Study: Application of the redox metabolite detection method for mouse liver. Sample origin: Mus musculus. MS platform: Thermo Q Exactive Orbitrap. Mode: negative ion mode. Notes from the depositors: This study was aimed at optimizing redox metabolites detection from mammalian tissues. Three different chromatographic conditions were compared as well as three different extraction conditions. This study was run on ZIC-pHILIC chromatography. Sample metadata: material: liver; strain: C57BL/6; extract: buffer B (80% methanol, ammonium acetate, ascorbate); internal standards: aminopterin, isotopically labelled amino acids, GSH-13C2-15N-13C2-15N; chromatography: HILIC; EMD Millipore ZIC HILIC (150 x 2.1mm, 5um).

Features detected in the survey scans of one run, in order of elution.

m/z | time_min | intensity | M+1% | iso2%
116.035 | 4.54 | 2.5e4 | - | -
244.130 | 4.54 | 2.4e4 | - | -
305.212 | 4.57 | 4.2e4 | - | -
199.098 | 4.57 | 3.4e4 | - | -
112.040 | 4.57 | 2.9e4 | - | -
151.077 | 4.57 | 2.5e4 | - | -
167.058 | 4.57 | 2.2e4 | - | -
173.009 | 4.62 | 1.1e5 | - | -
215.067 | 4.62 | 9.4e4 | - | -
188.000 | 4.62 | 6.8e4 | - | -
170.082 | 4.62 | 2.7e4 | - | -
221.155 | 4.62 | 2.4e4 | - | -
130.051 | 4.64 | 1.0e5 | - | -
163.040 | 4.64 | 5.6e4 | - | -
251.079 | 4.64 | 3.0e4 | - | -
125.097 | 4.64 | 2.3e4 | - | -
125.900 | 4.64 | 2.2e4 | - | -
258.062 | 4.64 | 2.2e4 | - | -
126.056 | 4.64 | 2.2e4 | - | -
95.980 | 4.67 | 1.8e5 | - | -
114.936 | 4.67 | 6.9e4 | - | -
173.093 | 4.67 | 2.3e4 | - | -
139.051 | 4.67 | 2.2e4 | - | -
186.041 | 4.69 | 1.5e5 | - | -
190.072 | 4.69 | 3.5e4 | - | -
149.010 | 4.69 | 3.0e4 | - | -
181.014 | 4.69 | 2.7e4 | - | -
220.147 | 4.72 | 4.1e4 | - | -
93.001 | 4.72 | 4.0e4 | - | -
127.040 | 4.72 | 3.5e4 | - | -
397.227 | 4.74 | 2.2e4 | - | -
202.036 | 4.74 | 9.3e4 | - | -
410.088 | 4.74 | 8.9e4 | 17 | -
196.029 | 4.74 | 8.9e4 | - | -
204.034 | 4.74 | 8.6e4 | - | -
170.997 | 4.74 | 3.0e4 | - | -
211.025 | 4.74 | 2.8e4 | - | -
112.988 | 4.74 | 2.6e4 | - | -
417.097 | 4.74 | 2.5e4 | - | -
262.153 | 4.74 | 2.3e4 | - | -
425.123 | 4.76 | 6.3e4 | 17 | -
112.052 | 4.77 | 9.5e4 | - | -
103.999 | 4.77 | 6.3e4 | - | -
448.104 | 4.77 | 5.4e4 | - | -
213.041 | 4.77 | 4.5e4 | - | -
180.034 | 4.77 | 3.7e4 | - | -
144.976 | 4.77 | 2.7e4 | - | -
125.024 | 4.77 | 2.6e4 | - | -
112.016 | 4.77 | 2.5e4 | - | -
123.045 | 4.77 | 2.3e4 | - | -
170.082 | 4.77 | 2.2e4 | - | -
178.018 | 4.79 | 1.1e5 | - | -
239.067 | 4.79 | 3.1e4 | - | -
94.993 | 4.79 | 3.0e4 | - | -
187.061 | 4.79 | 2.7e4 | - | -
510.221 | 4.79 | 2.6e4 | - | -
316.068 | 4.79 | 2.2e4 | - | -
140.035 | 4.82 | 3.8e4 | - | -
197.987 | 4.82 | 3.8e4 | - | -
267.144 | 4.82 | 2.6e4 | - | -
115.004 | 4.84 | 1.2e5 | - | -
411.110 | 4.84 | 4.6e4 | - | -
166.041 | 4.84 | 3.4e4 | - | -
111.016 | 4.84 | 3.2e4 | - | -
112.017 | 4.84 | 3.1e4 | - | -
152.035 | 4.84 | 3.0e4 | - | -
97.029 | 4.84 | 2.8e4 | - | -
173.093 | 4.84 | 2.8e4 | - | -
198.035 | 4.84 | 2.6e4 | - | -
306.040 | 4.84 | 2.4e4 | - | -
141.019 | 4.84 | 2.3e4 | - | -
165.997 | 4.84 | 2.3e4 | - | -
133.066 | 4.84 | 2.2e4 | - | -
147.045 | 4.87 | 1.7e5 | - | -
583.271 | 4.87 | 5.4e4 | - | -
462.083 | 4.87 | 4.7e4 | - | -
531.096 | 4.87 | 4.3e4 | - | -
175.013 | 4.87 | 3.7e4 | - | -
200.057 | 4.87 | 3.3e4 | - | -
495.118 | 4.87 | 3.2e4 | - | -
446.106 | 4.87 | 3.0e4 | - | -
164.065 | 4.87 | 2.9e4 | - | -
481.194 | 4.87 | 2.6e4 | - | -
537.248 | 4.89 | 4.5e4 | - | -
509.218 | 4.89 | 9.1e4 | - | -
569.255 | 4.89 | 9.0e4 | - | -
281.018 | 4.89 | 8.1e4 | - | -
266.048 | 4.89 | 5.8e4 | - | -
411.124 | 4.89 | 5.4e4 | 27 | -
463.085 | 4.89 | 4.3e4 | - | -
159.066 | 4.89 | 2.6e4 | - | -
182.989 | 4.89 | 2.4e4 | - | -
309.034 | 4.91 | 2.6e4 | - | -
281.036 | 4.92 | 1.1e5 | - | -
425.014 | 4.92 | 4.4e4 | - | -
133.014 | 4.92 | 4.2e4 | - | -
327.045 | 4.92 | 3.6e4 | - | -
136.974 | 4.92 | 3.0e4 | - | -
411.002 | 4.92 | 2.6e4 | - | -
541.223 | 4.92 | 2.2e4 | - | -
555.240 | 4.94 | 7.3e4 | - | -
488.136 | 4.94 | 5.1e4 | - | -
381.007 | 4.94 | 2.7e4 | - | -
371.009 | 4.94 | 7.0e4 | - | -
509.114 | 4.94 | 5.1e4 | - | -
232.925 | 4.94 | 5.0e4 | - | -
418.169 | 4.94 | 3.4e4 | - | -
231.032 | 4.94 | 3.3e4 | - | -
280.042 | 4.94 | 2.9e4 | - | -
365.047 | 4.94 | 2.8e4 | - | -
369.018 | 4.94 | 2.6e4 | - | -
151.076 | 4.97 | 2.6e4 | - | -
221.182 | 4.97 | 2.6e4 | - | -
83.014 | 4.97 | 2.4e4 | - | -
213.016 | 4.97 | 2.3e4 | - | -
200.061 | 4.99 | 4.1e4 | - | -
324.094 | 4.99 | 3.4e4 | - | -
156.943 | 4.99 | 3.0e4 | - | -
223.134 | 4.99 | 3.0e4 | - | -
96.970 | 4.99 | 2.9e4 | - | -
233.191 | 4.99 | 2.4e4 | - | -
234.697 | 4.99 | 2.2e4 | - | -
340.084 | 5.01 | 3.2e4 | - | -
201.058 | 5.02 | 1.9e5 | - | -
341.080 | 5.02 | 1.2e5 | - | -
373.042 | 5.02 | 6.3e4 | - | -
321.011 | 5.02 | 5.5e4 | - | -
386.983 | 5.02 | 4.3e4 | - | -
217.053 | 5.02 | 3.6e4 | - | -
183.103 | 5.02 | 3.3e4 | - | -
111.045 | 5.02 | 3.2e4 | - | -
77.970 | 5.02 | 2.9e4 | - | -
404.132 | 5.02 | 2.6e4 | - | -
236.105 | 5.02 | 2.5e4 | - | -
94.993 | 5.02 | 2.5e4 | - | -
245.078 | 5.02 | 2.3e4 | - | -
328.046 | 5.04 | 2.8e4 | - | -
89.020 | 5.04 | 1.5e5 | - | -
129.019 | 5.04 | 1.3e5 | - | -
89.047 | 5.04 | 4.9e4 | - | -
250.057 | 5.04 | 4.9e4 | - | -
241.048 | 5.04 | 3.5e4 | - | -
379.101 | 5.04 | 3.1e4 | - | -
280.207 | 5.04 | 3.0e4 | - | -
490.411 | 5.04 | 2.6e4 | - | -
431.587 | 5.07 | 8.8e4 | - | -
344.036 | 5.07 | 7.1e4 | - | -
333.094 | 5.07 | 6.9e4 | - | -
262.153 | 5.07 | 2.5e4 | - | -
265.164 | 5.07 | 2.5e4 | - | -
437.068 | 5.07 | 2.4e4 | - | -
114.020 | 5.07 | 2.2e4 | - | -
71.014 | 5.09 | 1.1e5 | - | -
255.032 | 5.09 | 4.3e4 | - | -
126.020 | 5.09 | 3.9e4 | - | -
157.034 | 5.09 | 3.6e4 | - | -
381.232 | 5.09 | 2.7e4 | - | -
401.083 | 5.09 | 2.4e4 | - | -
199.038 | 5.12 | 8.0e4 | - | -
96.009 | 5.12 | 5.2e4 | - | -
203.104 | 5.12 | 4.6e4 | - | -
222.016 | 5.12 | 4.6e4 | - | -
220.147 | 5.12 | 3.7e4 | - | -
223.009 | 5.12 | 3.3e4 | - | -
114.024 | 5.12 | 3.1e4 | - | -
112.040 | 5.12 | 2.7e4 | - | -
288.986 | 5.14 | 5.1e4 | - | -
124.004 | 5.14 | 1.4e5 | - | -
276.932 | 5.14 | 3.9e4 | - | -
125.024 | 5.14 | 3.8e4 | - | -
137.024 | 5.14 | 3.8e4 | - | -
163.025 | 5.14 | 3.5e4 | - | -
153.092 | 5.14 | 3.4e4 | - | -
432.089 | 5.14 | 3.2e4 | - | -
341.115 | 5.14 | 2.7e4 | - | -
358.041 | 5.14 | 2.7e4 | - | -
187.025 | 5.14 | 2.6e4 | - | -
123.009 | 5.14 | 2.5e4 | - | -
192.103 | 5.14 | 2.2e4 | - | -
149.995 | 5.17 | 4.1e4 | - | -
321.096 | 5.17 | 2.6e4 | - | -
287.989 | 5.17 | 2.2e4 | - | -
188.061 | 5.19 | 5.4e4 | - | -
276.048 | 5.19 | 4.3e4 | - | -
185.118 | 5.19 | 3.7e4 | - | -
278.952 | 5.19 | 3.6e4 | - | -
169.992 | 5.19 | 3.4e4 | - | -
218.013 | 5.19 | 2.6e4 | - | -
257.925 | 5.19 | 2.4e4 | - | -
334.897 | 5.19 | 2.2e4 | - | -
269.212 | 5.21 | 2.9e4 | - | -
160.062 | 5.22 | 1.5e5 | - | -
96.977 | 5.22 | 1.3e5 | - | -
187.033 | 5.22 | 6.3e4 | - | -
262.977 | 5.22 | 4.9e4 | - | -
327.180 | 5.22 | 4.3e4 | - | -
302.970 | 5.22 | 4.2e4 | - | -
298.157 | 5.22 | 3.4e4 | - | -
292.192 | 5.22 | 3.2e4 | - | -
310.878 | 5.22 | 3.0e4 | - | -
